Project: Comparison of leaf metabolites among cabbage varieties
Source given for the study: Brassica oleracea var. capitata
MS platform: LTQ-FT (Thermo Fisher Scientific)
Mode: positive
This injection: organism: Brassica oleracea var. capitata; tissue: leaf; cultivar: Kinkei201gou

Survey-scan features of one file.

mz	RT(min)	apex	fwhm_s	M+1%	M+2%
376.305	40.51	8.2e4	11	-	-
649.385	40.51	7.9e4	12	45	-
236.184	40.69	1.1e5	23	-	-
378.035	40.72	6.1e5	12	-	-
380.032	40.72	2.0e5	51	22	-
338.342	40.72	1.2e5	26	32	-
380.032	40.80	1.8e5	9	24	15
599.409	40.92	1.5e5	12	44	11
380.032	41.04	1.9e5	11	-	-
236.184	41.04	1.2e5	19	-	-
379.038	41.07	9.8e4	204	-	-
284.331	41.15	1.8e5	9	18	-
454.293	41.27	1.7e5	12	30	-
338.342	41.27	1.2e5	83	28	-
236.184	41.27	1.1e5	24	-	-
380.032	41.30	1.8e5	15	-	-
378.035	41.32	6.6e5	24	-	-
380.032	41.44	1.9e5	9	-	-
378.035	41.47	6.9e5	7	-	-
235.180	41.50	5.6e5	28	-	-
778.539	41.65	3.0e5	155	-	-
1118.723	41.67	2.4e5	906	-	-
236.184	41.67	1.3e5	30	-	-
711.496	41.70	6.2e4	519	-	-
779.542	41.73	1.6e5	153	-	-
496.340	41.82	2.6e5	12	30	-
377.041	41.82	1.3e5	348	-	-
235.180	41.88	5.3e5	19	20	-
378.035	41.97	6.7e5	39	-	-
376.042	41.97	7.0e4	188	-	-
540.946	42.03	8.6e4	678	-	-
380.032	42.05	2.0e5	42	-	-
236.184	42.05	1.2e5	20	-	-
378.035	42.26	6.7e5	14	-	-
380.032	42.26	2.1e5	9	-	-
235.180	42.29	5.7e5	36	-	-
236.184	42.38	1.1e5	11	-	-
583.415	42.50	2.0e5	14	52	8
380.032	42.50	2.0e5	18	-	-
235.180	42.62	5.3e5	35	21	-
